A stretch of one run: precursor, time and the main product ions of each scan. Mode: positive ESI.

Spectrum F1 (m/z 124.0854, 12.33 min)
83.0570[2]; 105.9531[1]; 115.9577[1]; 124.0853[100]

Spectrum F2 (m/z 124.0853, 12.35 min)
74.9354[1]; 83.0584[1]; 110.9317[1]; 115.9632[1]; 116.9692[1]; 124.0851[100]

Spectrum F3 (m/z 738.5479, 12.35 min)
118.0943[2]; 139.1108[2]; 140.9816[3]; 177.1320[2]; 182.8915[2]; 184.0715[4]; 186.0758[2]; 201.0274[2]; 208.1393[2]; 252.0844[1]; 264.2424[2]; 297.0132[2]; 312.2505[2]; 313.2708[2]; 314.2762[2]; 315.2058[2]; 315.2648[2]; 338.2099[2]; 362.6911[2]; 366.1991[2]; 423.3575[2]; 473.2278[3]; 480.2707[2]; 484.3229[3]; 485.3442[2]; 500.7247[2]; 502.9930[2]; 512.3425[2]; 593.1242[2]; 697.4126[2]; 734.5338[2]; 735.3822[2]; 735.4200[2]; 735.4832[10]; 735.5783[2]; 738.5502[100]

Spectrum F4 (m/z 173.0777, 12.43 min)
130.0555[15]; 132.9856[8]; 133.9279[5]; 145.0737[10]; 151.9401[10]; 166.9500[7]; 173.0786[100]

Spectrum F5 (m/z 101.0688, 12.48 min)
88.9950[6]; 98.0063[4]; 101.0683[100]

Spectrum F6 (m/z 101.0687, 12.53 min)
91.5017[8]; 91.6782[4]; 98.0058[19]; 101.0696[100]

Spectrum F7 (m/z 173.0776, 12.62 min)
101.0683[9]; 115.0388[11]; 130.0578[25]; 131.0646[9]; 133.9277[6]; 148.9653[5]; 151.9465[31]; 155.9638[7]; 173.0758[100]

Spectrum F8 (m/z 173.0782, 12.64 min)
80.9442[6]; 112.0366[7]; 116.9703[6]; 130.0597[4]; 133.9240[7]; 148.9781[11]; 150.9664[4]; 151.9372[8]; 156.0534[4]; 173.0780[100]

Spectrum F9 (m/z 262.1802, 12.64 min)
90.9757[27]; 116.9702[18]; 135.0022[28]; 161.0683[24]; 178.9674[31]; 194.0117[20]; 215.1299[28]; 219.0927[32]; 230.8617[14]; 230.8929[18]; 233.9027[40]; 238.9999[43]; 242.0117[15]; 249.2537[16]; 251.8731[15]; 257.8906[14]; 262.1830[100]

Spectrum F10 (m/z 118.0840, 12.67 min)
103.0458[12]; 118.0837[100]

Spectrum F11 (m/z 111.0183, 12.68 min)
78.9966[37]; 88.0024[53]; 88.9993[19]; 92.8963[9]; 93.0007[11]; 97.0078[100]; 98.0024[26]; 100.0100[47]; 106.0132[50]; 106.9923[9]; 109.0158[31]

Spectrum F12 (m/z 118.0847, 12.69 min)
104.0181[11]; 118.0829[100]

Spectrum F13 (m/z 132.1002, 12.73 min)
86.0938[35]; 106.0129[6]; 111.0163[4]; 121.9645[100]; 123.9632[19]; 132.0990[20]

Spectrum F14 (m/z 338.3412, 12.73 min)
80.9402[15]; 90.9728[12]; 95.0816[12]; 118.9672[10]; 135.1106[13]; 156.1353[10]; 184.1684[10]; 190.9013[8]; 223.2101[13]; 238.8874[12]; 239.0472[14]; 263.1166[16]; 265.0267[17]; 270.9799[10]; 275.9035[10]; 294.0674[10]; 304.3009[10]; 321.3195[9]; 322.3232[11]; 324.2082[13]; 338.3448[100]

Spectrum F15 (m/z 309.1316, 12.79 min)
90.9771[7]; 140.9014[7]; 190.8999[9]; 203.8741[9]; 209.9197[7]; 223.0888[5]; 223.1302[6]; 268.3050[14]; 283.9241[7]; 290.8690[5]; 293.1328[7]; 307.0914[7]; 307.1483[7]; 307.1919[11]; 309.1309[100]

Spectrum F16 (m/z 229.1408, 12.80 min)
124.0852[7]; 145.9499[12]; 148.0883[7]; 161.0132[11]; 162.1271[6]; 163.2118[5]; 163.9615[9]; 168.0675[10]; 175.9891[6]; 180.9310[4]; 181.0037[6]; 181.9748[9]; 183.9699[6]; 186.9907[8]; 188.1187[7]; 189.0793[6]; 189.1023[7]; 211.1244[12]; 218.0083[7]; 229.1400[100]

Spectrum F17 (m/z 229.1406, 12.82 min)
82.9423[4]; 91.9769[5]; 119.0785[2]; 119.9751[7]; 129.9662[4]; 130.0822[5]; 133.0847[8]; 141.0654[6]; 144.0717[5]; 145.9536[10]; 146.9564[2]; 149.0248[3]; 149.0746[4]; 149.9539[4]; 162.8211[5]; 163.9685[17]; 165.9664[6]; 181.9812[7]; 183.9671[5]; 184.8834[8]; 186.9827[4]; 187.9859[4]; 188.1344[6]; 204.9894[4]; 206.9998[6]; 211.1806[6]; 229.1416[100]

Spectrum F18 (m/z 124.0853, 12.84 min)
83.0589[2]; 84.0421[1]; 100.1172[1]; 100.9457[1]; 115.9665[1]; 124.0849[100]

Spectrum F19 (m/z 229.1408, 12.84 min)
90.9728[9]; 118.9609[7]; 147.0776[7]; 163.9667[8]; 181.9750[14]; 184.8856[10]; 186.9827[11]; 187.1127[7]; 189.1141[17]; 200.9718[8]; 219.0303[7]; 229.1408[100]

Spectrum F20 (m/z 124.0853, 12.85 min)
84.0351[1]; 95.0590[1]; 105.9357[1]; 121.9639[1]; 124.0850[100]

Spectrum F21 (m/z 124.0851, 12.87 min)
83.0532[1]; 108.0413[1]; 121.9664[1]; 124.0852[100]

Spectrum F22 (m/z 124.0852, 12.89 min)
105.9511[1]; 107.0606[1]; 115.9670[1]; 124.0852[100]

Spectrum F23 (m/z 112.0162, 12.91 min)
82.9347[9]; 88.0034[46]; 90.0025[28]; 97.0082[100]; 98.0052[61]; 100.0106[29]; 101.0109[17]; 106.0117[14]; 107.0097[35]; 109.0180[64]; 110.0032[16]; 110.0170[17]

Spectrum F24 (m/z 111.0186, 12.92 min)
74.9486[10]; 87.9971[18]; 88.9995[20]; 91.0008[18]; 97.0062[100]; 101.0026[13]; 106.0135[43]; 107.9566[8]; 108.9738[4]; 109.0705[11]; 111.0207[14]

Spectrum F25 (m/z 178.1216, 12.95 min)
98.0458[6]; 119.0461[31]; 135.9228[8]; 151.9811[6]; 160.0754[7]; 161.0798[6]; 178.1196[100]

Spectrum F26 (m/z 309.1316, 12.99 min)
80.9446[7]; 82.9425[8]; 127.1432[8]; 135.0034[11]; 137.0909[8]; 147.1056[8]; 154.0156[12]; 168.0338[7]; 193.0464[7]; 213.9979[11]; 216.9921[7]; 268.0659[10]; 268.9741[6]; 307.0244[8]; 307.1530[8]; 309.1299[100]

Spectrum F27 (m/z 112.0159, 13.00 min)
78.9952[6]; 88.0023[100]; 88.9994[34]; 94.8978[10]; 97.0059[60]; 98.0048[40]; 101.0087[30]; 106.0121[100]; 108.0103[11]; 109.0180[30]; 110.0142[24]

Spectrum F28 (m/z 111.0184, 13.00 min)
88.0028[65]; 97.0061[90]; 100.0102[20]; 100.9470[21]; 106.0138[100]; 107.0144[36]; 109.0172[81]; 111.0173[18]

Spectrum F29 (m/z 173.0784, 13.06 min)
91.8998[9]; 130.0624[6]; 131.0885[11]; 146.0924[13]; 148.9697[8]; 173.0776[100]

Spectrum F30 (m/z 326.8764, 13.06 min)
90.9783[43]; 115.9527[10]; 158.9642[14]; 175.0327[13]; 183.0994[7]; 186.2186[8]; 199.0766[13]; 207.1184[11]; 210.8892[7]; 215.8939[25]; 221.8518[10]; 222.8721[7]; 223.1688[11]; 226.9482[8]; 230.8683[9]; 232.8620[7]; 233.8967[14]; 234.8931[8]; 235.8911[7]; 243.8867[28]; 245.8824[11]; 256.8856[10]; 261.8941[100]; 264.8688[12]; 279.9028[41]; 280.9078[22]; 281.8997[15]; 284.8368[17]; 286.8977[11]; 286.9853[8]; 287.9065[7]; 299.9190[8]; 301.1683[8]; 302.9281[9]; 325.1748[7]

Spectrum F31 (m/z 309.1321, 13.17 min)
80.9438[11]; 82.9418[9]; 124.0799[7]; 135.1072[13]; 140.9017[9]; 146.1266[13]; 221.0795[10]; 247.1015[7]; 274.9236[7]; 307.1855[11]; 309.1292[100]

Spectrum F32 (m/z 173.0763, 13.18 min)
131.0677[8]; 173.0791[100]

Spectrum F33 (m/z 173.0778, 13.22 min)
113.0330[7]; 130.0590[6]; 141.9759[8]; 150.9257[7]; 151.9390[19]; 173.0779[100]

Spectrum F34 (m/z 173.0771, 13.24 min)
113.0671[8]; 130.0627[19]; 131.0796[9]; 148.0832[8]; 158.0667[5]; 173.0777[100]

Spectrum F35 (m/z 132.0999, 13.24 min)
86.0934[9]; 97.0049[5]; 121.9642[100]; 123.9625[13]; 132.0995[25]

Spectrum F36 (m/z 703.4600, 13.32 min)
179.0980[9]; 193.0778[6]; 226.9307[7]; 236.2009[7]; 254.9836[7]; 258.9077[7]; 264.0320[6]; 322.2152[7]; 355.0751[6]; 360.0393[6]; 362.8473[7]; 364.3377[5]; 421.3014[7]; 435.2669[6]; 464.3968[8]; 515.3250[8]; 561.3398[7]; 561.4765[6]; 571.2630[5]; 583.3743[8]; 596.4586[6]; 601.5034[6]; 626.4177[5]; 630.2895[5]; 637.4691[8]; 665.4926[8]; 683.0038[6]; 699.3958[13]; 700.4211[9]; 700.5191[9]; 700.6686[5]; 701.2600[8]; 701.4904[7]; 701.5414[7]; 701.6191[9]; 703.4551[100]

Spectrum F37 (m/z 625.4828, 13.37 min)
127.0320[2]; 135.0004[2]; 185.1313[3]; 196.1585[3]; 222.8794[3]; 228.9119[2]; 231.0996[3]; 284.2947[3]; 303.1941[2]; 307.2353[3]; 312.2738[2]; 317.2056[3]; 345.2484[3]; 351.9588[3]; 371.0973[7]; 372.0775[3]; 396.2120[3]; 463.2132[2]; 473.6857[3]; 511.7752[3]; 524.1799[3]; 525.3425[2]; 537.4146[3]; 538.2927[3]; 540.8053[2]; 547.5157[2]; 622.4564[4]; 622.5760[5]; 622.6122[3]; 622.6590[3]; 623.3325[3]; 623.4633[13]; 623.5409[5]; 623.6199[4]; 625.4821[100]

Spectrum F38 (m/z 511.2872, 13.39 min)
121.0988[4]; 142.9379[100]; 152.9911[7]; 241.2708[9]; 254.2536[4]; 270.2790[4]; 290.8010[8]; 291.8059[5]; 310.1328[7]; 311.2841[6]; 327.1696[5]; 337.2642[4]; 378.2686[5]; 380.2104[4]; 445.1419[4]; 453.7848[7]; 471.0931[4]; 474.4569[6]; 486.0012[8]; 486.3091[6]; 488.4312[5]; 494.5036[5]; 508.3289[5]; 508.4750[5]; 509.2318[6]; 509.2930[4]; 509.4089[5]; 511.2857[13]

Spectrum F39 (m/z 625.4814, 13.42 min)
90.9664[13]; 121.0296[10]; 135.0020[9]; 147.0764[9]; 152.0913[9]; 175.1058[9]; 179.1049[9]; 184.9780[9]; 190.9076[15]; 192.8965[11]; 213.2212[10]; 216.1361[14]; 222.1116[9]; 224.8573[12]; 247.1265[11]; 251.2135[10]; 254.2796[10]; 279.2270[9]; 319.2251[10]; 327.7517[10]; 345.2366[12]; 345.9196[11]; 347.2624[10]; 371.1016[18]; 379.1780[10]; 439.1454[9]; 517.5216[8]; 533.2487[9]; 540.1904[10]; 578.4671[8]; 622.0302[17]; 622.6146[14]; 623.4214[10]; 623.5096[16]; 623.5552[48]; 625.4817[100]

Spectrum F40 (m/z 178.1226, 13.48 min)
119.0459[13]; 120.0469[9]; 125.0828[9]; 135.9168[8]; 152.1032[7]; 153.9332[14]; 155.9326[7]; 178.1203[100]

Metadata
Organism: Mus musculus
Acquired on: maXis
Study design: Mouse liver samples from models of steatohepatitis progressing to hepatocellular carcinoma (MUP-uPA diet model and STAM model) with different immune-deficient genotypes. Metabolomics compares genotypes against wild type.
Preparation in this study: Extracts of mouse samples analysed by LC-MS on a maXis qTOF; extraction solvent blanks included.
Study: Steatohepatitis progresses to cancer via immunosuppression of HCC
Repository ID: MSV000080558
